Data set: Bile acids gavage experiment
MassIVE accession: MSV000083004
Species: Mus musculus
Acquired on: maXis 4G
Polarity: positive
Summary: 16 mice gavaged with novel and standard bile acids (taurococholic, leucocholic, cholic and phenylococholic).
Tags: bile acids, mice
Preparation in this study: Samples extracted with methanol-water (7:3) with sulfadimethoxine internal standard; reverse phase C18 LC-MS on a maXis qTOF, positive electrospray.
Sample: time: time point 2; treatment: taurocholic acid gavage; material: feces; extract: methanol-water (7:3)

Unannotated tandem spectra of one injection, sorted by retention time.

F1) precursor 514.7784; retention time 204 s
very strong:
206.1182, 277.1897, 294.2142
strong:
143.1206, 200.1409, 217.1370, 223.1465, 255.1400, 258.1490, 272.1726, 278.1433, 284.1922, 295.2178, 348.2200, 496.2739, 497.2085
medium:
260.1619, 485.2837

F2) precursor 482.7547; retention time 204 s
very strong:
187.1435, 215.1391
medium:
86.0982, 116.0743, 130.0697, 175.1222, 179.0650, 185.0923, 188.1546, 201.1243, 211.1422, 217.0820, 218.0852, 225.0727, 240.1273, 251.1067, 375.6834, 425.2145

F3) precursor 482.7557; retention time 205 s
very strong:
187.1448, 215.1381
strong:
110.0772, 156.0784, 225.0759
medium:
116.0778, 120.0858, 136.0788, 175.1233, 188.1462, 206.1178, 213.0925, 226.1163, 229.1499, 230.1376, 239.1346, 253.1403, 425.2139

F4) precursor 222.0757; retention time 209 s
very strong:
144.0475, 162.0575
strong:
116.0528, 134.0619
medium:
89.0433, 92.0529, 103.0571, 106.0692, 117.0562, 135.0673, 145.0493, 163.0594, 174.9874, 176.0691
weak:
109.0781, 146.0702, 148.0433, 195.0046

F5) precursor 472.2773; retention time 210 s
very strong:
206.1181, 236.1281
strong:
137.0652
medium:
136.0759, 138.0662, 149.0640, 173.0954, 179.0698, 197.1364, 205.1307, 235.1464, 237.1343, 244.0573, 250.1489, 277.1877, 294.2122, 306.2175, 472.2795

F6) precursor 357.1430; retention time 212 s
very strong:
227.0823, 357.1418
medium:
98.9802, 110.0786, 116.0593, 120.0848, 121.1069, 125.0713, 137.0751, 142.0653, 168.0810, 170.0621, 187.0377, 217.0828, 219.0508, 228.0454, 283.0675, 339.1314

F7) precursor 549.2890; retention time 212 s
very strong:
223.1455
strong:
251.1413
medium:
116.0741, 120.0855, 146.0822, 213.1242, 224.1491, 259.1657, 263.1392
weak:
104.0612, 110.0706, 148.0822, 201.1276, 215.1419, 241.1559, 252.1441, 270.1130, 287.1552

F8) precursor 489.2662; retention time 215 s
very strong:
199.1446
strong:
116.0746, 120.0840, 136.0781, 145.0613, 146.0648, 171.1497
medium:
84.0874, 88.0837, 98.1015, 137.0615, 175.0852, 200.1409, 227.1408, 231.1335, 249.1555, 263.1415, 279.1348

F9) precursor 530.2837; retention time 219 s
very strong:
253.1552, 263.1384
strong:
225.1609, 271.1642
medium:
116.0726, 120.0824, 201.1215, 243.1677, 264.1421, 302.1370, 400.2281, 418.2344, 515.2861
weak:
175.1187, 226.1589, 253.1111, 279.1367, 285.1989

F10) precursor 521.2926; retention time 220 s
very strong:
118.0902, 231.1708
strong:
206.1183, 259.1641, 263.1393
medium:
100.0802, 116.0747, 120.0823, 207.1221, 213.1583, 220.1330, 232.1751, 264.1415, 406.2332, 425.2429
weak:
211.1427, 233.1617, 260.1685

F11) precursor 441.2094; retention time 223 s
very strong:
157.1110, 225.0924, 441.2129
strong:
98.0650, 120.0828, 147.0450, 267.1005
medium:
99.0660, 115.0917, 131.1313, 146.0632, 204.0999, 205.0970, 215.1427, 226.0954, 285.1107, 286.1150, 311.0857

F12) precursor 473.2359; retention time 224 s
very strong:
255.1013, 297.1107, 473.2391
strong:
114.1061, 315.1205
medium:
97.0809, 107.0533, 120.0827, 131.1314, 187.1439, 219.0657, 223.0746, 256.1036, 298.1140, 316.1258, 325.1030, 414.1896, 456.2129

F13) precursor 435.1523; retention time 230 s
very strong:
435.1581
strong:
120.0829, 305.0948
medium:
84.0835, 110.0715, 116.0756, 130.0721, 136.0766, 143.1205, 147.0462, 157.1056, 247.0412, 250.1053, 263.0711, 301.1174, 306.0934, 333.0938, 361.0801

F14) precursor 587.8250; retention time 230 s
very strong:
187.1456
strong:
180.1037, 215.1399
medium:
147.1137, 188.1487, 212.0640, 213.1242, 228.1405, 263.1379, 322.1758, 344.1244, 451.2365, 470.2569, 504.3273, 570.2473, 584.3089, 585.3073, 586.3050

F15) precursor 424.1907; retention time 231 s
very strong:
180.1033
strong:
303.1693, 406.1254
medium:
116.0751, 120.0845, 136.0802, 181.1099, 195.1506, 212.1326, 253.1068, 254.0746, 335.0537, 364.0776, 376.2790, 377.1325, 409.2196, 418.1527, 424.1941

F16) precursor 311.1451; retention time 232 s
very strong:
247.0740
strong:
219.0802
medium:
107.0516, 130.0681, 137.0613, 144.0593, 191.0878, 193.1018, 203.0853, 209.1071, 210.1131, 211.0758, 218.0755, 228.0492, 229.0745, 237.0921, 248.0763, 265.0882

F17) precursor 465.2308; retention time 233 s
very strong:
465.2345
medium:
156.0789, 211.1497, 217.1354, 245.0679, 254.0676, 269.0727, 272.0800, 343.1343, 361.1454, 379.1542, 380.1548
weak:
110.0730, 116.0703, 120.0853, 177.0561, 218.0446, 359.1158

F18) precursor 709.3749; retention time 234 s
very strong:
709.3808
strong:
267.1702
medium:
136.0810, 180.1042, 250.1420, 263.1429, 290.1360, 426.1849, 443.2143, 444.2153, 555.3237, 586.1796
weak:
137.0624, 268.1757, 398.1941, 415.2251, 691.3608, 707.2991

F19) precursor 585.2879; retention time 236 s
very strong:
166.0520
strong:
585.2915
medium:
120.0847, 138.0579, 167.0555, 295.1637, 541.2681
weak:
122.0632, 126.0579, 251.1390, 263.1389, 279.1363, 296.1680

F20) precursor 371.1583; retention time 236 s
very strong:
371.1601
strong:
241.0971
medium:
120.0833, 124.0734, 129.1061, 130.0876, 131.0504, 133.1054, 169.0773, 224.0669, 245.1563, 269.0952, 288.0960, 297.0851, 302.1165, 323.1377, 353.1506, 369.2236

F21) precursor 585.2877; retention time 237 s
very strong:
166.0517
strong:
295.1660
medium:
116.0774, 120.0832, 126.0599, 138.0580, 167.0555, 277.1505
weak:
86.1019, 122.0660, 137.0661, 181.1041, 226.0830, 251.1391, 261.1551, 273.1274, 296.1631, 541.2462

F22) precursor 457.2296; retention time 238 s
very strong:
206.1176
strong:
126.0935, 143.1199, 207.1211
medium:
84.0864, 107.0543, 124.0807, 144.1061, 168.0622, 171.1165, 179.1140, 180.1008, 183.1158, 221.0978, 281.1244, 283.0967, 292.1482, 310.1860

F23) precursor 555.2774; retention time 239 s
very strong:
136.0417
medium:
120.0821, 137.0429, 148.0069, 221.1300, 265.1565, 266.1558, 266.1833, 511.2513, 555.2839
weak:
136.0751, 157.1387, 169.1370, 180.1012, 181.1050, 249.1235, 518.2489, 553.3251

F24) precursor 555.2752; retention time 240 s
very strong:
136.0425
strong:
265.1562
medium:
86.1006, 108.0490, 110.0744, 129.1041, 137.0466, 147.1133, 149.0081, 175.1187, 180.1007, 209.0842, 213.1220, 221.1273, 282.1293, 511.2461, 553.3303, 555.2738

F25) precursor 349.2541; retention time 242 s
very strong:
225.0902, 253.0843, 271.0952
strong:
183.0829, 226.0925, 249.0942, 267.0991, 295.0955
medium:
91.0593, 141.0699, 207.0843, 210.0679, 211.0707, 221.0930, 239.1059, 250.0925, 315.0493, 343.0783

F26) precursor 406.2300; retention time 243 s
very strong:
213.1590
strong:
86.1020, 100.0790, 112.1162, 169.1368
medium:
101.0769, 120.0845, 124.1165, 126.1311, 127.0937, 136.0780, 142.1276, 170.1379, 175.1178, 192.0987, 214.1651, 267.1051, 348.0874

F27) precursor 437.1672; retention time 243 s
very strong:
378.0956
strong:
379.0951, 420.1440
medium:
306.0527, 316.0560, 346.0700, 348.0855, 349.0687, 350.0723, 366.0963, 380.1020
weak:
291.0630, 318.0540, 323.0904, 351.0725, 362.0651, 421.1485, 437.1736

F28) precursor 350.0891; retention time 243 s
very strong:
267.1001, 295.0956
strong:
221.0986, 225.0914, 249.0917, 268.1041, 343.0842
medium:
207.0830, 249.0453, 253.0851, 267.0617, 271.0966, 277.0872, 285.1122, 296.0979, 317.1050, 325.0689, 344.0862

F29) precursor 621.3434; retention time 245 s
very strong:
311.1734, 540.0032
strong:
116.0742, 120.0848, 218.1019, 222.1080, 229.1569, 234.1131, 252.1243, 263.1410, 329.1833, 331.1811, 339.1729, 365.2015, 375.1913, 452.2502, 477.9810
medium:
357.1652

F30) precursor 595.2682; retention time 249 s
very strong:
554.2438, 572.2563
strong:
536.2342, 573.2535
medium:
116.0739, 120.0857, 177.0517, 290.0950, 295.0600, 301.1120, 460.1289, 518.2268, 555.2335, 556.2480, 570.2363, 574.2612, 590.2720, 593.3283
